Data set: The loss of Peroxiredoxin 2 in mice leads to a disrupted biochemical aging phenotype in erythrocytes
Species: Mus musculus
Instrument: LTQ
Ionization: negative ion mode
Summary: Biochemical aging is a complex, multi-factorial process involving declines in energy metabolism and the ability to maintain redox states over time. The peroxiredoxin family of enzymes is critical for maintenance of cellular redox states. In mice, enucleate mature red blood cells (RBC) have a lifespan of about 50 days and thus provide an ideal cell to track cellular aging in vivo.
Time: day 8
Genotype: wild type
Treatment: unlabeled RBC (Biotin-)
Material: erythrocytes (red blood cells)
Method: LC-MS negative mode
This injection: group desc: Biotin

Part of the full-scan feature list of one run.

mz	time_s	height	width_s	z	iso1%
706.6	340	6.9e3	5	-	-
638.0	340	6.5e3	3	-	-
598.1	340	6.5e3	2	-	-
594.9	340	6.0e3	6	-	-
741.4	340	3.9e3	3	-	-
359.4	340	1.7e4	3	-	-
398.4	340	1.5e4	4	-	-
222.2	340	1.4e4	4	-	-
526.5	340	1.2e4	3	-	-
349.3	340	1.2e4	2	-	-
676.6	340	1.2e4	3	-	-
620.1	340	1.1e4	2	-	-
692.1	340	1.0e4	4	-	-
693.1	340	7.5e3	3	-	-
845.4	340	7.0e3	3	-	-
461.4	340	5.6e3	4	-	-
438.5	340	3.6e3	5	-	-
613.2	340	3.4e3	4	-	-
548.3	341	1.5e4	2	-	-
690.4	341	1.1e4	2	-	-
315.3	341	1.0e4	4	-	-
140.3	341	4.0e3	3	-	-
392.5	341	1.4e4	4	-	-
259.0	341	1.2e4	10	-	-
663.7	341	1.2e4	2	-	-
497.3	341	9.7e3	5	-	-
478.4	341	9.6e3	2	-	-
394.4	341	9.3e3	5	-	-
399.3	341	9.0e3	4	-	-
805.3	341	8.4e3	3	-	-
197.1	341	8.0e3	8	-	-
678.4	341	7.9e3	6	-	-
827.6	341	7.0e3	6	1	59
397.9	341	6.3e3	3	-	-
416.2	341	6.3e3	5	-	-
422.3	341	5.8e3	5	-	-
463.6	341	5.7e3	2	-	-
361.4	341	3.4e3	3	-	-
329.5	342	1.1e4	2	-	-
263.2	342	6.9e3	5	-	-
522.8	342	6.7e3	3	-	-
592.4	342	6.7e3	8	-	-
436.5	342	6.4e3	3	-	-
653.6	342	5.9e3	5	-	-
892.0	342	5.6e3	4	-	-
377.4	342	4.2e3	6	-	-
890.7	342	4.1e3	4	-	-
495.2	342	1.2e4	5	-	-
468.5	342	6.7e3	3	-	-
817.7	342	6.3e3	2	-	-
782.5	342	6.1e3	4	-	-
457.4	342	5.8e3	5	-	-
545.0	342	5.3e3	4	-	-
642.4	342	3.9e3	4	-	-
889.7	342	3.8e3	3	-	-
843.2	342	1.3e4	7	1	70
400.4	342	1.2e4	7	-	-
514.5	342	1.1e4	3	-	-
457.9	342	7.6e3	3	-	-
723.6	342	6.9e3	5	-	-
654.4	342	6.2e3	4	-	-
268.4	342	5.3e3	2	-	-
489.3	342	5.2e3	4	-	-
390.3	342	5.0e3	2	-	-
905.9	342	4.9e3	4	-	-
597.3	342	2.9e3	2	-	-
667.6	343	1.0e4	3	-	-
471.6	343	9.3e3	3	-	-
369.5	343	8.6e3	6	-	-
743.5	343	7.9e3	5	-	-
482.9	343	7.8e3	2	-	-
822.4	343	5.1e3	11	-	-
501.7	343	4.5e3	3	-	-
623.9	343	4.5e3	4	-	-
292.3	343	4.0e3	2	-	-
630.5	343	3.7e3	4	-	-
426.1	343	3.3e3	4	-	-
402.3	343	1.1e4	4	-	-
668.8	343	8.7e3	3	-	-
526.3	343	8.3e3	6	-	-
370.9	343	8.2e3	4	-	-
796.3	343	7.6e3	10	-	-
382.6	343	7.5e3	3	-	-
579.5	343	6.0e3	4	-	-
516.2	343	5.9e3	4	-	-
462.5	343	5.2e3	7	-	-
451.6	343	4.7e3	6	-	-
733.7	343	4.3e3	9	-	-
238.2	343	3.9e3	9	-	-
694.6	344	9.1e3	4	-	-
666.8	344	9.1e3	6	-	-
633.6	344	6.2e3	4	-	-
388.1	344	5.8e3	4	-	-
314.2	344	5.7e3	4	-	-
378.5	344	4.8e3	2	-	-
593.7	344	4.7e3	4	-	-
525.3	344	3.4e3	6	-	-
401.1	344	1.7e4	4	-	-
691.6	344	1.2e4	3	-	-
837.4	344	1.1e4	4	-	-
826.5	344	9.1e3	2	-	-
668.2	344	8.1e3	5	-	-
176.2	344	7.3e3	20	-	-
555.7	344	6.9e3	3	-	-
665.7	344	6.4e3	4	-	-
545.5	344	6.1e3	6	-	-
653.4	344	4.6e3	3	-	-
414.5	344	3.6e3	4	-	-
788.6	344	1.6e4	10	-	-
506.9	344	1.2e4	4	-	-
818.3	344	1.0e4	2	-	-
658.1	344	7.5e3	4	-	-
239.2	344	7.5e3	3	-	-
595.5	344	6.9e3	3	-	-
374.7	344	6.8e3	4	-	-
389.2	344	6.5e3	9	-	-
676.0	344	6.4e3	2	-	-
901.6	344	5.2e3	3	-	-
521.4	344	4.9e3	7	-	-
240.2	344	4.8e3	10	-	-
509.4	344	4.6e3	3	-	-
466.3	344	4.4e3	7	-	-
566.8	344	3.8e3	4	-	-
689.3	345	1.1e4	8	-	-
680.3	345	6.7e3	6	-	-
429.4	345	5.9e3	4	-	-
467.8	345	5.9e3	3	-	-
358.2	345	5.8e3	10	-	-
814.5	345	4.6e3	7	-	-
272.4	345	4.1e3	2	-	-
218.1	345	4.0e3	12	-	-
156.1	345	3.3e3	2	-	-
859.2	345	1.7e4	8	-	-
419.8	345	1.2e4	5	-	-
475.4	345	9.4e3	14	-	-
511.3	345	7.8e3	5	-	-
638.9	345	7.6e3	6	-	-
682.7	345	6.5e3	7	-	-
341.4	345	6.2e3	18	-	-
324.4	345	5.4e3	2	-	-
737.0	345	5.1e3	3	-	-
704.0	345	4.4e3	2	-	-
393.5	346	9.5e3	8	-	-
398.0	346	9.2e3	2	-	-
360.5	346	8.0e3	3	-	-
375.3	346	8.0e3	6	-	-
482.5	346	8.0e3	4	-	-
709.8	346	7.8e3	3	-	-
421.6	346	7.2e3	6	-	-
385.4	346	6.2e3	5	-	-
437.6	346	5.3e3	6	-	-
370.3	346	5.3e3	8	-	-
570.8	346	4.3e3	3	-	-
212.2	346	1.1e4	7	-	-
328.5	346	1.0e4	5	-	-
507.8	346	1.0e4	2	-	-
565.7	346	8.8e3	9	-	-
474.5	346	8.0e3	10	-	-
902.7	346	7.5e3	13	-	-
606.7	346	7.3e3	6	-	-
619.5	346	5.6e3	4	-	-
455.4	346	5.6e3	4	-	-
371.6	346	4.9e3	4	-	-
609.1	346	2.7e3	4	-	-
521.9	346	1.6e4	1	-	-
246.3	346	1.2e4	2	-	-
628.4	346	1.1e4	5	1	53
495.6	346	4.4e3	4	-	-
493.7	346	3.8e3	3	-	-
884.3	347	1.1e4	2	-	-
373.8	347	9.0e3	3	-	-
574.5	347	8.5e3	5	-	-
237.2	347	8.2e3	4	-	-
817.1	347	7.0e3	6	-	-
705.7	347	6.6e3	8	-	-
413.1	347	6.5e3	3	-	-
802.6	347	4.0e3	6	-	-
702.9	347	3.8e3	2	-	-
304.4	347	3.2e3	7	-	-
692.5	347	1.3e4	2	-	-
689.8	347	1.3e4	7	-	-
483.3	347	9.7e3	3	-	-
721.6	347	8.7e3	14	-	-
371.3	347	6.2e3	4	-	-
484.2	347	6.1e3	3	-	-
611.3	347	5.7e3	11	-	-
510.8	348	1.3e4	2	-	-
748.5	348	1.2e4	11	1	56
144.2	348	1.1e4	5	-	-
192.2	348	6.3e3	6	-	-
501.5	348	5.8e3	4	-	-
904.8	348	5.7e3	11	-	-
616.7	348	5.6e3	4	-	-
204.2	348	4.4e3	2	-	-
266.4	348	4.2e3	8	-	-
561.6	348	1.5e4	8	1	45
876.7	348	1.5e4	10	-	-
694.5	348	1.3e4	5	-	-
267.3	348	1.2e4	8	-	-
709.5	348	1.2e4	2	-	-
365.4	348	1.1e4	4	-	-
496.5	348	1.1e4	3	-	-
722.4	348	8.5e3	4	-	-
383.5	348	7.3e3	5	-	-
681.4	348	7.2e3	4	-	-
449.5	348	6.0e3	3	-	-
465.5	348	6.0e3	2	-	-
655.5	348	5.0e3	6	-	-
537.6	348	1.4e4	10	-	-
298.4	348	1.1e4	11	-	-
456.5	348	6.2e3	4	-	-
687.4	348	6.0e3	4	-	-
787.8	348	5.7e3	4	-	-
870.8	348	5.7e3	3	-	-
903.6	348	5.6e3	5	-	-
156.2	348	3.3e3	4	-	-
596.5	348	3.3e3	2	-	-
322.5	348	3.2e3	3	-	-
698.0	349	1.2e4	2	-	-
710.3	349	1.1e4	3	-	-
804.7	349	1.1e4	5	-	-
807.2	349	9.9e3	4	-	-
497.3	349	9.4e3	3	-	-
644.7	349	7.8e3	6	-	-
386.9	349	7.7e3	5	-	-
667.5	349	7.5e3	3	-	-
890.0	349	7.5e3	2	-	-
863.1	349	6.6e3	4	-	-
457.4	349	6.4e3	4	-	-
843.6	349	6.1e3	2	-	-
795.4	349	5.7e3	12	-	-
424.5	349	5.5e3	7	-	-
572.2	349	4.2e3	9	-	-
306.4	349	3.4e3	3	-	-
808.4	349	1.6e4	2	-	-
697.0	349	1.5e4	3	-	-
225.2	349	1.1e4	4	-	-
397.5	349	1.0e4	6	-	-
678.9	349	8.7e3	2	-	-
114.2	349	8.5e3	5	-	-
507.5	349	8.1e3	4	-	-
688.9	349	7.9e3	5	-	-
695.5	349	7.6e3	12	-	-
338.5	349	7.3e3	6	-	-
464.0	349	6.1e3	3	-	-
291.3	349	5.4e3	10	-	-
702.6	349	5.3e3	4	-	-
654.0	349	4.6e3	3	-	-
391.2	349	3.7e3	3	-	-
233.2	350	1.6e4	2	-	-
236.2	350	1.5e4	6	-	-
690.7	350	1.3e4	11	-	-
650.7	350	1.3e4	14	-	-
109.1	350	1.1e4	30	-	-
357.1	350	1.1e4	10	-	-
745.5	350	9.8e3	4	-	-
343.2	350	7.4e3	3	-	-
412.8	350	7.4e3	5	-	-
381.4	350	7.2e3	6	-	-
701.6	350	7.0e3	4	-	-
425.4	350	6.6e3	9	-	-
460.8	350	6.0e3	3	-	-
260.1	350	4.9e3	12	-	-
451.4	350	4.3e3	8	-	-
466.6	350	3.2e3	3	-	-
801.9	350	3.1e3	4	-	-
848.3	350	1.1e4	3	-	-
633.6	350	8.5e3	8	-	-
903.8	350	7.1e3	4	-	-
289.3	350	5.8e3	5	-	-
673.5	350	5.6e3	5	-	-
234.2	350	5.3e3	14	-	-
843.0	350	5.0e3	2	-	-
865.7	350	4.8e3	3	1	82
597.2	350	4.2e3	2	-	-
470.8	350	3.4e3	3	-	-
901.8	350	2.9e3	2	-	-
719.6	351	1.4e4	13	-	-
373.5	351	1.3e4	1	-	-
794.5	351	1.2e4	6	-	-
676.9	351	1.1e4	14	-	-
723.0	351	1.0e4	3	-	-
508.6	351	7.6e3	11	-	-
768.5	351	7.5e3	12	-	-
372.0	351	6.5e3	4	-	-
356.2	351	6.1e3	12	-	-
422.7	351	6.0e3	6	-	-
358.7	351	5.2e3	2	-	-
557.2	351	4.0e3	2	-	-
408.5	351	3.8e3	2	-	-
687.0	351	3.5e3	4	-	-
645.8	351	1.4e4	6	-	-
664.0	351	1.4e4	5	-	-
212.2	351	1.2e4	3	-	-
721.0	351	1.0e4	6	-	-
679.7	351	1.0e4	3	-	-
392.1	351	7.5e3	2	-	-
272.4	351	4.2e3	3	-	-
653.7	351	4.2e3	3	-	-
492.4	351	3.5e3	2	-	-
563.5	351	3.5e3	3	-	-
688.5	351	1.1e4	3	-	-
392.8	351	1.0e4	3	-	-
884.3	351	9.4e3	4	-	-
442.4	351	8.1e3	5	-	-
441.3	351	7.2e3	4	-	-
296.4	351	6.7e3	11	-	-
850.3	351	5.6e3	6	-	-
665.8	351	4.7e3	2	-	-
815.8	351	3.4e3	2	-	-
508.3	352	1.1e4	5	-	-
535.6	352	1.0e4	3	-	-
667.2	352	9.8e3	3	-	-
314.4	352	8.2e3	8	-	-
120.1	352	1.2e4	20	-	-
663.8	352	1.1e4	9	-	-
637.7	352	9.0e3	7	-	-
206.3	352	8.9e3	5	-	-
402.0	352	8.5e3	5	-	-
505.6	352	8.0e3	8	-	-
415.4	352	7.8e3	3	-	-
477.5	352	5.7e3	3	-	-
867.0	352	4.9e3	3	-	-
607.7	352	4.0e3	3	-	-
656.8	352	3.7e3	4	-	-
945.8	352	3.1e3	4	-	-
793.7	353	1.4e4	6	-	-
373.0	353	1.2e4	3	-	-
845.4	353	1.2e4	6	-	-
375.1	353	8.1e3	8	-	-
908.1	353	7.1e3	3	-	-
395.0	353	7.0e3	3	-	-
751.6	353	5.5e3	17	-	-
714.1	353	5.5e3	4	-	-
696.6	353	5.5e3	3	-	-
377.3	353	5.3e3	15	-	-
449.6	353	3.8e3	3	-	-
805.2	353	9.9e3	4	-	-
676.0	353	8.7e3	3	-	-
363.2	353	7.7e3	5	-	-
465.3	353	6.2e3	6	-	-
473.2	353	6.1e3	4	-	-
385.4	353	4.3e3	4	-	-
150.2	353	1.5e4	52	-	-
310.4	353	8.3e3	4	-	-
504.4	353	7.9e3	5	-	-
520.7	353	7.0e3	10	-	-
744.7	353	5.8e3	2	-	-
441.6	353	5.5e3	4	-	-
376.4	353	5.4e3	2	-	-
452.6	353	5.3e3	3	-	-
525.8	353	4.5e3	3	-	-
826.6	353	3.2e3	4	-	-
242.2	354	1.2e4	6	-	-
481.4	354	1.2e4	5	-	-
708.5	354	1.1e4	3	-	-
719.8	354	1.0e4	5	-	-
877.7	354	8.8e3	10	1	70
638.2	354	8.7e3	3	-	-
750.5	354	8.6e3	4	-	-
733.6	354	7.5e3	4	-	-
525.0	354	6.9e3	3	-	-
882.4	354	4.1e3	2	-	-
394.6	354	3.4e3	3	-	-
692.0	354	1.5e4	3	-	-
330.5	354	1.3e4	2	-	-
542.6	354	9.1e3	2	-	-
563.6	354	4.6e3	2	-	-
554.8	354	3.9e3	4	-	-
556.0	354	1.5e4	3	1	34
888.5	354	1.2e4	11	1	40
250.3	354	1.2e4	8	-	-
678.1	354	1.1e4	4	-	-
178.2	354	1.0e4	6	-	-
864.5	354	9.5e3	8	-	-
383.3	354	5.3e3	17	-	-
263.3	354	5.1e3	12	-	-
413.9	354	4.7e3	3	-	-
903.9	354	4.7e3	3	-	-
512.5	354	3.0e3	3	-	-
388.3	354	2.9e3	2	-	-
679.7	355	9.5e3	9	-	-
203.2	355	9.4e3	3	-	-
379.4	355	7.6e3	7	-	-
437.4	355	7.2e3	11	-	-
797.5	355	6.4e3	3	-	-
441.3	355	5.9e3	3	-	-
246.2	355	5.8e3	7	-	-
274.2	355	4.7e3	6	-	-
675.6	355	4.2e3	6	-	-
868.6	355	4.0e3	4	-	-
872.4	355	9.5e3	7	-	-
804.7	355	9.5e3	4	-	-
664.6	355	9.2e3	4	-	-
393.2	355	7.6e3	6	-	-
461.6	355	6.3e3	5	-	-
495.4	355	5.3e3	10	-	-
484.4	355	5.2e3	3	-	-
894.1	355	4.5e3	4	-	-
824.6	355	4.4e3	10	1	79
